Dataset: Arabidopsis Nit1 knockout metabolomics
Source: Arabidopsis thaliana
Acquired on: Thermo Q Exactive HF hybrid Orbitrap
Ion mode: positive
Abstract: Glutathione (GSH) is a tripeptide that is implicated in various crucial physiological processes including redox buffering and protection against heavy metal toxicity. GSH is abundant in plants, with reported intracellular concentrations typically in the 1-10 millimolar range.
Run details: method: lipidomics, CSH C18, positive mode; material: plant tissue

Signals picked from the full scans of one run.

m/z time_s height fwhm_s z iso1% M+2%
323.1971 712 4.9e5 10 - - -
324.2173 712 4.8e5 10 - - -
945.8408 712 5.4e5 3 1 90 29
279.1776 712 4.9e5 18 - - -
1018.9339 713 5.1e5 3 1 101 -
1071.9599 713 5.9e5 3 1 96 -
1049.9042 714 4.9e6 3 1 76 29
749.6969 714 4.0e6 3 1 56 16
850.8390 714 1.6e6 3 1 69 21
766.7233 714 1.4e6 3 1 75 21
551.5559 714 8.9e5 3 1 46 -
261.2324 714 6.5e5 3 2 33 -
261.4831 714 4.8e5 3 - - -
824.8230 714 2.5e6 3 1 64 18
613.5718 714 9.9e5 4 1 56 -
981.2795 715 7.0e5 2 2 95 -
915.8736 715 2.1e6 6 - - -
150.0269 716 3.8e6 2 - - -
1127.0633 717 1.9e6 3 1 82 34
784.5496 717 7.1e5 3 1 47 -
812.5811 717 7.0e5 3 1 58 -
392.7785 717 5.0e5 3 - - -
214.1020 718 1.3e6 23 - - -
985.8723 718 3.6e6 3 1 77 29
864.8544 718 1.5e6 3 1 73 22
238.7208 718 1.2e6 3 2 23 -
890.8703 718 8.8e5 3 1 60 -
238.9716 718 8.8e5 3 - - -
245.2251 718 8.7e5 3 2 17 -
238.7286 718 6.8e5 3 - - -
531.4934 718 5.5e5 3 1 24 -
599.5553 718 5.5e5 3 - - -
245.4754 718 5.4e5 3 - - -
238.9793 718 5.1e5 3 - - -
1025.9829 718 5.1e5 2 - - -
975.8312 718 4.7e5 2 1 32 -
1006.9358 718 3.4e6 3 1 94 41
477.4462 718 1.0e6 3 1 42 -
341.3208 718 9.3e5 3 1 15 -
217.1952 718 8.1e5 3 - - -
409.3834 718 7.5e5 3 1 34 -
327.3050 718 7.1e5 6 1 17 -
149.1327 718 7.0e5 3 - - -
259.2423 718 6.5e5 3 - - -
381.3521 718 5.9e5 3 - - -
189.1640 718 5.7e5 3 - - -
463.4303 718 5.6e5 3 1 23 -
203.1797 718 5.0e5 5 - - -
273.2583 718 4.7e5 5 - - -
619.6185 719 3.1e6 3 1 54 14
636.6451 719 9.0e5 3 1 56 -
1018.2887 719 8.2e5 3 2 67 -
191.1796 719 5.0e5 3 - - -
921.8414 719 8.6e5 3 1 71 17
950.8911 720 4.7e5 2 - - -
1020.9491 720 5.2e6 2 1 71 29
904.8851 720 1.8e6 2 1 59 -
988.8059 720 1.6e6 1 2 84 -
434.8258 720 1.5e6 2 2 61 -
988.9282 720 1.5e6 2 1 68 -
868.6446 720 1.4e6 2 1 49 -
545.5089 720 1.3e6 3 1 43 -
987.8062 720 1.2e6 2 - - -
999.8886 720 7.1e5 2 1 63 -
962.9128 720 5.8e5 1 - - -
395.3678 720 5.5e5 6 - - -
766.7236 721 3.3e6 3 1 68 18
1014.9434 721 7.3e5 3 1 62 -
261.9870 721 9.2e5 3 - - -
261.7363 722 1.2e6 3 2 33 -
261.7451 722 6.2e5 3 2 34 -
1117.0439 722 6.1e5 2 1 85 -
261.9960 722 4.8e5 2 - - -
968.9175 722 2.5e6 2 1 69 33
1073.9780 722 1.3e6 3 1 65 -
1024.8160 722 9.6e5 2 2 126 -
1072.9794 722 5.3e5 2 - - -
964.9091 722 5.1e5 2 1 66 -
679.6189 722 4.8e5 4 - - -
878.8700 723 1.8e6 2 1 65 24
687.6817 723 1.6e6 2 1 54 15
902.8705 723 8.3e5 2 1 70 -
338.2332 723 5.0e5 3 - - -
704.7083 723 4.7e5 2 - - -
1091.3080 724 1.9e6 2 2 206 -
852.8542 724 1.0e6 3 1 61 -
551.5557 724 5.1e5 2 1 34 -
1061.8244 724 8.3e5 2 2 170 -
397.3835 724 5.0e5 2 - - -
1113.0109 725 5.1e6 2 1 78 30
980.9385 725 4.7e5 2 - - -
698.6611 725 3.9e6 3 1 52 17
1013.9038 725 3.8e6 2 1 83 31
1128.3172 725 2.9e6 2 - - -
448.8408 725 1.4e6 3 2 40 -
1035.9658 725 9.5e5 3 1 63 -
252.2324 725 7.1e5 2 - - -
341.3208 725 6.8e5 4 - - -
1034.9657 725 6.3e5 3 - - -
252.4831 725 5.8e5 2 - - -
